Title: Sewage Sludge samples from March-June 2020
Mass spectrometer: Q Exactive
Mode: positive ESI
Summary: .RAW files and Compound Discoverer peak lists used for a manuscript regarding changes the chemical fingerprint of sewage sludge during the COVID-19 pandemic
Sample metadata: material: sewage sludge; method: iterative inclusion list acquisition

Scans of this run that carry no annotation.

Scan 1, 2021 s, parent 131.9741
ms2 = {
    62.9298: 34,
    86.0969: 28,
    88.0046: 24,
    89.0025: 17,
    90.9037: 100,
    97.0099: 58,
    98.0076: 26,
    100.0248: 8,
    106.0150: 10,
    108.9138: 15,
    115.9641: 8,
    118.0350: 8,
    121.9661: 45,
    126.9242: 17
}

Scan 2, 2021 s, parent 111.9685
ms2 = {
    70.9425: 37,
    79.9974: 4,
    88.0048: 4,
    88.9528: 35,
    89.0024: 50,
    92.0114: 3,
    97.0099: 11,
    98.0075: 100,
    106.9631: 21,
    107.0129: 12,
    111.9687: 9
}

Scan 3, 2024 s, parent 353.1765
ms2 = {
    92.0134: 3,
    255.0665: 4,
    259.0626: 4,
    281.0980: 4,
    283.1145: 3,
    331.1344: 11,
    333.1508: 22,
    335.1658: 100,
    335.2067: 4,
    351.1608: 7,
    353.1764: 80
}

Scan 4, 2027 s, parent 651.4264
ms2 = {
    89.0600: 4,
    259.0626: 3,
    331.1357: 7,
    333.1495: 14,
    335.1658: 87,
    353.1320: 6,
    353.1761: 100,
    354.1761: 4,
    357.1722: 6
}

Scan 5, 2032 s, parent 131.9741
ms2 = {
    62.9298: 61,
    86.0969: 43,
    88.0047: 42,
    89.0024: 20,
    90.9037: 100,
    97.0099: 92,
    98.0075: 41,
    100.0244: 12,
    106.0150: 22,
    107.0128: 12,
    108.9142: 12,
    115.9640: 19,
    121.9662: 63,
    126.9244: 15
}

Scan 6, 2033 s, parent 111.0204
ms2 = {
    55.0551: 6,
    69.0706: 19,
    78.9949: 4,
    87.0045: 7,
    88.0046: 73,
    96.0097: 3,
    97.0098: 100,
    106.0150: 18,
    111.0208: 5
}

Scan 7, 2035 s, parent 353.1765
ms2 = {
    92.0130: 7,
    191.0333: 7,
    205.0857: 5,
    214.9396: 16,
    233.0801: 100,
    240.9550: 16,
    283.1148: 5,
    293.1258: 4,
    297.0193: 5,
    331.1333: 7,
    333.1508: 16,
    335.1656: 80,
    351.1611: 5,
    353.1768: 54
}

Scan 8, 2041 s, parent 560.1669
ms2 = {
    89.0603: 13,
    92.0137: 16,
    133.0861: 9,
    163.0274: 11,
    207.0542: 15,
    233.0694: 8,
    251.0796: 8,
    277.0957: 7,
    481.2655: 7,
    491.0265: 11,
    525.2854: 13,
    535.0516: 8,
    538.1597: 8,
    560.1670: 100
}

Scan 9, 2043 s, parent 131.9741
ms2 = {
    62.9298: 41,
    86.0969: 34,
    88.0047: 37,
    89.0025: 17,
    90.9037: 100,
    97.0099: 67,
    98.0075: 35,
    100.0246: 10,
    106.0150: 16,
    107.0128: 10,
    108.9140: 17,
    115.9642: 15,
    121.9662: 58,
    126.9243: 18
}

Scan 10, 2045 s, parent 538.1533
ms2 = {
    51.0658: 4,
    75.0013: 5,
    89.0601: 8,
    93.1193: 5,
    119.0019: 7,
    161.0654: 6,
    163.0276: 15,
    207.0542: 30,
    233.0694: 16,
    251.0802: 21,
    277.0959: 10,
    336.9559: 6,
    516.1393: 15,
    538.1531: 100
}

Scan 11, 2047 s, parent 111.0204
ms2 = {
    69.0705: 6,
    87.0044: 7,
    88.0047: 62,
    97.0098: 100,
    106.0150: 20,
    111.0207: 6
}

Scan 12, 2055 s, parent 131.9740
ms2 = {
    62.9298: 43,
    72.9378: 7,
    86.0969: 30,
    88.0047: 24,
    89.0024: 16,
    90.9036: 100,
    97.0098: 71,
    98.0075: 45,
    100.0247: 8,
    106.0150: 18,
    108.9140: 15,
    115.9642: 11,
    121.9660: 46,
    126.9244: 13
}

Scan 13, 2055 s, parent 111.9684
ms2 = {
    70.9424: 33,
    79.9973: 3,
    88.0042: 4,
    88.9528: 29,
    89.0023: 55,
    97.0099: 9,
    98.0075: 100,
    106.9632: 18,
    107.0128: 19,
    111.9686: 4
}

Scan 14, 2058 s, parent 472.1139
ms2 = {
    130.8597: 4,
    161.0645: 6,
    163.0275: 7,
    196.0844: 5,
    207.0540: 12,
    233.0694: 7,
    251.0805: 6,
    409.2539: 5,
    450.1000: 9,
    472.1137: 100
}

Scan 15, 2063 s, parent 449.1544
ms2 = {
    57.0707: 18,
    71.0862: 11,
    85.1018: 12,
    92.0137: 8,
    149.0234: 10,
    150.0265: 7,
    203.0517: 6,
    381.0815: 7,
    383.0970: 18,
    403.1212: 25,
    408.1303: 11,
    421.1335: 72,
    426.1382: 100,
    444.1484: 56
}

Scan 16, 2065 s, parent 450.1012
ms2 = {
    50.0111: 6,
    161.0644: 7,
    163.0271: 7,
    174.0726: 6,
    207.0532: 12,
    233.0701: 6,
    251.0796: 6,
    384.1017: 6,
    404.1251: 6,
    422.1347: 20,
    427.1411: 27,
    428.0902: 6,
    445.1524: 16,
    450.1006: 100
}

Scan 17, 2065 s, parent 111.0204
ms2 = {
    69.0706: 5,
    78.9949: 4,
    87.0045: 5,
    88.0046: 60,
    97.0098: 100,
    106.0150: 14,
    111.0205: 5
}

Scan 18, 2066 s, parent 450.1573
ms2 = {
    50.0111: 23,
    139.0514: 24,
    161.0641: 67,
    163.0274: 30,
    174.0723: 23,
    207.0537: 45,
    233.0688: 31,
    251.0791: 30,
    277.0963: 27,
    421.1328: 23,
    422.1348: 50,
    427.1420: 100,
    428.0866: 29,
    445.1521: 73
}

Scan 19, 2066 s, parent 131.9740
ms2 = {
    62.9298: 83,
    86.0969: 46,
    88.0046: 42,
    89.0024: 23,
    90.9037: 100,
    92.0124: 12,
    97.0099: 85,
    98.0076: 53,
    100.0247: 17,
    106.0150: 15,
    108.9140: 20,
    115.9643: 19,
    121.9661: 91,
    126.9242: 18
}

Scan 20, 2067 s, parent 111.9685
ms2 = {
    70.9425: 30,
    88.0045: 4,
    88.9529: 33,
    89.0023: 57,
    97.0098: 8,
    98.0076: 100,
    106.9632: 19,
    107.0127: 18,
    111.9681: 5
}

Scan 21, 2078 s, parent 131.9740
ms2 = {
    62.9298: 73,
    86.0969: 39,
    88.0045: 43,
    89.0024: 25,
    90.9037: 80,
    92.0136: 9,
    97.0098: 84,
    98.0074: 30,
    100.0249: 11,
    106.0145: 10,
    115.9640: 22,
    117.9597: 13,
    121.9662: 100,
    126.9244: 12
}

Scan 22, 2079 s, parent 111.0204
ms2 = {
    69.0705: 4,
    78.9948: 4,
    87.0045: 5,
    88.0046: 58,
    97.0098: 100,
    106.0150: 13,
    111.0206: 6
}

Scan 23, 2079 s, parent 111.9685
ms2 = {
    70.9425: 28,
    88.0047: 5,
    88.9528: 31,
    89.0023: 60,
    97.0098: 8,
    98.0075: 100,
    106.9630: 16,
    107.0125: 18,
    111.9690: 5
}

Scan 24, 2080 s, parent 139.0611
ms2 = {
    57.9356: 21,
    69.0455: 43,
    98.9616: 3,
    111.0664: 8,
    115.9642: 25,
    116.9719: 100,
    121.0510: 3,
    139.0611: 53
}

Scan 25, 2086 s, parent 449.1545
ms2 = {
    57.0708: 14,
    71.0863: 13,
    85.1019: 12,
    91.0546: 13,
    149.0231: 10,
    150.0268: 8,
    281.0981: 9,
    381.0819: 17,
    383.0963: 31,
    403.1223: 36,
    408.1294: 9,
    421.1330: 100,
    426.1389: 83,
    444.1491: 52
}

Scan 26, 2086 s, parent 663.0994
ms2 = {
    53.0231: 4,
    92.0113: 12,
    97.9754: 5,
    140.9700: 5,
    170.1024: 7,
    170.1699: 8,
    351.1599: 8,
    635.0533: 6,
    663.0994: 100
}

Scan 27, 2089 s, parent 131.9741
ms2 = {
    62.9299: 85,
    86.0970: 52,
    88.0048: 55,
    89.0025: 26,
    90.9037: 89,
    97.0099: 96,
    98.0077: 32,
    100.0248: 17,
    106.0149: 22,
    108.9143: 17,
    115.9642: 17,
    118.0352: 13,
    121.9661: 100,
    126.9245: 16
}

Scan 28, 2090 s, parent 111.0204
ms2 = {
    69.0706: 3,
    78.9949: 7,
    87.0045: 6,
    88.0047: 65,
    97.0098: 100,
    106.0149: 16,
    111.0207: 7
}

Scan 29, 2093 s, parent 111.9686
ms2 = {
    70.9425: 37,
    88.0046: 5,
    88.9529: 28,
    89.0024: 61,
    97.0100: 10,
    98.0075: 100,
    106.9631: 22,
    107.0126: 18,
    111.9686: 9
}

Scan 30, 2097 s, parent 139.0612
ms2 = {
    57.9356: 24,
    69.0455: 48,
    98.9618: 4,
    111.0667: 8,
    112.0507: 5,
    115.9641: 27,
    116.9720: 100,
    139.0612: 58
}

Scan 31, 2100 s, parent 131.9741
ms2 = {
    62.9299: 47,
    86.0969: 40,
    88.0048: 32,
    89.0023: 19,
    90.9037: 100,
    97.0098: 44,
    98.0074: 23,
    100.0245: 7,
    106.0150: 6,
    108.9134: 16,
    115.9643: 13,
    117.9592: 6,
    121.9661: 68,
    126.9242: 17
}

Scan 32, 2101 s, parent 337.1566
ms2 = {
    88.9692: 5,
    159.0099: 6,
    165.0361: 9,
    179.0513: 5,
    205.0667: 6,
    253.0886: 7,
    263.0928: 5,
    269.0834: 11,
    271.0983: 34,
    273.1142: 22,
    291.1244: 100,
    296.1307: 7,
    309.1340: 30,
    314.1408: 31
}

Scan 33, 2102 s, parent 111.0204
ms2 = {
    78.9949: 6,
    87.0044: 5,
    88.0047: 58,
    97.0099: 100,
    106.0151: 18,
    111.0207: 8
}

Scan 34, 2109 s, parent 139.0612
ms2 = {
    57.9357: 22,
    69.0455: 47,
    98.9615: 3,
    111.0664: 7,
    112.0508: 3,
    115.9642: 25,
    116.9720: 100,
    139.0612: 61
}

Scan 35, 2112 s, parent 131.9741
ms2 = {
    62.9299: 82,
    86.0970: 63,
    88.0047: 66,
    89.0025: 37,
    90.9036: 95,
    97.0098: 100,
    98.0074: 56,
    100.0247: 15,
    106.0148: 15,
    108.9139: 13,
    115.9643: 20,
    118.0352: 14,
    121.9661: 78,
    126.9242: 15
}

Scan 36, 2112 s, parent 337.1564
ms2 = {
    88.9688: 6,
    108.9588: 6,
    140.8960: 6,
    148.9894: 8,
    207.0823: 8,
    211.2631: 7,
    245.7786: 7,
    271.0979: 37,
    273.1146: 17,
    291.1244: 100,
    296.1314: 9,
    309.1368: 30,
    309.1840: 6,
    314.1411: 39
}

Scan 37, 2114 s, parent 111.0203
ms2 = {
    69.0707: 4,
    78.9949: 4,
    87.0045: 8,
    88.0047: 60,
    97.0098: 100,
    106.0149: 13,
    111.0207: 7
}

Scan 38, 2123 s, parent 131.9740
ms2 = {
    62.9298: 86,
    72.9376: 9,
    86.0970: 72,
    88.0047: 54,
    89.0023: 23,
    90.9037: 75,
    97.0099: 62,
    98.0076: 36,
    100.0244: 16,
    106.0148: 12,
    107.0125: 9,
    115.9643: 19,
    118.0352: 10,
    121.9661: 100
}

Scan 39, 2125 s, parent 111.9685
ms2 = {
    70.9425: 25,
    88.0046: 5,
    88.9528: 26,
    89.0024: 56,
    97.0099: 9,
    98.0075: 100,
    106.9634: 17,
    107.0127: 22,
    111.9684: 5
}

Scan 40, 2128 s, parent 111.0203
ms2 = {
    78.9949: 5,
    87.0044: 6,
    88.0046: 62,
    97.0098: 100,
    106.0150: 17,
    111.0206: 9
}

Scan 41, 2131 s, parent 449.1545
ms2 = {
    57.0707: 21,
    58.0740: 7,
    71.0863: 19,
    72.0896: 9,
    85.1018: 20,
    149.0229: 13,
    150.0263: 9,
    369.2966: 100,
    381.0818: 16,
    383.0976: 32,
    403.1232: 37,
    421.1330: 84,
    426.1385: 47,
    444.1486: 31
}

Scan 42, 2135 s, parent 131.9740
ms2 = {
    62.9299: 77,
    86.0969: 69,
    88.0047: 52,
    89.0025: 31,
    90.9037: 54,
    90.9482: 10,
    97.0098: 90,
    98.0076: 46,
    100.0245: 17,
    115.9643: 24,
    117.9594: 12,
    118.0354: 11,
    121.9661: 100,
    126.9243: 11
}

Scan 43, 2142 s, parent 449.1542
ms2 = {
    57.0706: 22,
    71.0862: 15,
    85.1019: 21,
    86.1049: 9,
    149.0229: 15,
    150.0262: 13,
    176.9992: 8,
    369.2966: 100,
    381.0800: 14,
    383.0958: 33,
    403.1226: 43,
    421.1330: 63,
    426.1382: 39,
    444.1490: 19
}

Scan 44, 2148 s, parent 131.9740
ms2 = {
    62.9298: 67,
    86.0969: 63,
    88.0046: 66,
    89.0023: 33,
    90.9038: 35,
    97.0098: 100,
    98.0075: 65,
    100.0248: 12,
    106.0149: 21,
    107.0125: 8,
    115.9640: 20,
    117.9594: 7,
    121.9661: 76,
    126.9243: 8
}

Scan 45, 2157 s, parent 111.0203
ms2 = {
    69.0705: 3,
    78.9948: 5,
    87.0045: 4,
    88.0046: 60,
    97.0098: 100,
    106.0150: 16,
    111.0206: 7
}

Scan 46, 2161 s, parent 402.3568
ms2 = {
    57.0707: 7,
    71.0861: 5,
    92.0145: 4,
    95.0859: 5,
    166.9786: 6,
    184.9880: 4,
    194.9733: 7,
    212.9839: 10,
    283.2625: 100,
    315.1050: 4,
    358.1469: 7,
    402.3567: 26
}

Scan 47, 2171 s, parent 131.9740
ms2 = {
    62.9299: 67,
    86.0969: 55,
    88.0047: 85,
    89.0022: 28,
    90.9037: 76,
    97.0098: 100,
    98.0075: 66,
    100.0249: 14,
    106.0151: 27,
    107.0127: 11,
    115.9643: 21,
    118.0354: 11,
    121.9662: 73,
    126.9243: 15
}

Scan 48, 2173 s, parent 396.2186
ms2 = {
    333.1501: 10,
    335.1654: 39,
    337.1815: 78,
    353.1758: 14,
    355.1921: 100,
    373.2020: 9
}

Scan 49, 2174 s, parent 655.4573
ms2 = {
    257.0827: 4,
    271.0988: 3,
    331.1351: 3,
    333.1494: 12,
    335.1656: 33,
    337.1815: 81,
    353.1771: 11,
    355.1923: 100,
    373.2022: 5,
    637.4461: 3,
    655.4600: 37
}

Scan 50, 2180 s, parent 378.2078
ms2 = {
    165.0361: 3,
    170.1050: 4,
    179.0525: 4,
    255.0664: 4,
    281.0981: 4,
    333.1498: 9,
    335.1658: 43,
    337.1816: 82,
    353.1777: 14,
    355.1919: 100
}

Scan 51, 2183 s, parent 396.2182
ms2 = {
    269.0831: 3,
    333.1505: 11,
    335.1655: 32,
    337.1812: 77,
    353.1765: 10,
    355.1919: 100,
    373.2013: 8
}

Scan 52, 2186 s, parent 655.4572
ms2 = {
    333.1500: 6,
    335.1658: 28,
    337.1812: 77,
    353.1753: 12,
    355.1919: 100,
    655.4585: 34
}

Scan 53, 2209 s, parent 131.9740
ms2 = {
    62.9298: 54,
    86.0969: 63,
    88.0047: 57,
    89.0025: 22,
    90.9036: 62,
    97.0099: 100,
    98.0075: 44,
    100.0246: 16,
    106.0150: 8,
    115.9641: 13,
    116.9718: 7,
    118.0349: 10,
    121.9661: 58,
    126.9243: 11
}

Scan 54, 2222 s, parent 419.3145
ms2 = {
    57.0707: 52,
    71.0862: 100,
    85.1015: 56,
    86.1088: 11,
    149.0231: 81,
    170.1015: 11,
    213.2460: 10,
    247.1418: 11,
    256.1852: 11,
    316.0475: 11,
    323.1029: 11
}

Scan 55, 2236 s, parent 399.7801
ms2 = {
    57.0708: 12,
    71.0864: 7,
    85.1017: 3,
    89.0601: 4,
    133.0861: 3,
    296.2942: 100,
    297.2978: 14
}

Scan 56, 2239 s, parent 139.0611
ms2 = {
    57.9357: 22,
    69.0455: 42,
    98.9619: 5,
    111.0668: 8,
    112.0509: 3,
    115.9642: 27,
    116.9720: 100,
    139.0612: 47
}

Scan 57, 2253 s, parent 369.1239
ms2 = {
    91.0546: 8,
    113.9010: 6,
    165.0693: 13,
    166.0776: 28,
    170.1100: 6,
    170.1775: 6,
    181.1001: 7,
    227.7708: 5,
    261.0673: 20,
    268.7977: 5,
    327.0769: 11,
    333.7330: 6,
    369.1239: 100
}

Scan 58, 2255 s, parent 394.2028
ms2 = {
    351.1612: 11,
    353.1768: 16,
    369.1719: 7,
    371.1383: 3,
    371.1869: 100,
    377.3220: 5,
    389.1960: 3
}

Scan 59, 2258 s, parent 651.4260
ms2 = {
    351.1611: 13,
    353.1763: 18,
    369.1700: 9,
    371.1385: 3,
    371.1871: 100,
    651.4272: 36
}

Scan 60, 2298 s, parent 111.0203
ms2 = {
    69.0706: 6,
    78.9952: 6,
    87.0046: 3,
    88.0047: 53,
    97.0099: 100,
    106.0150: 15,
    111.0207: 8
}
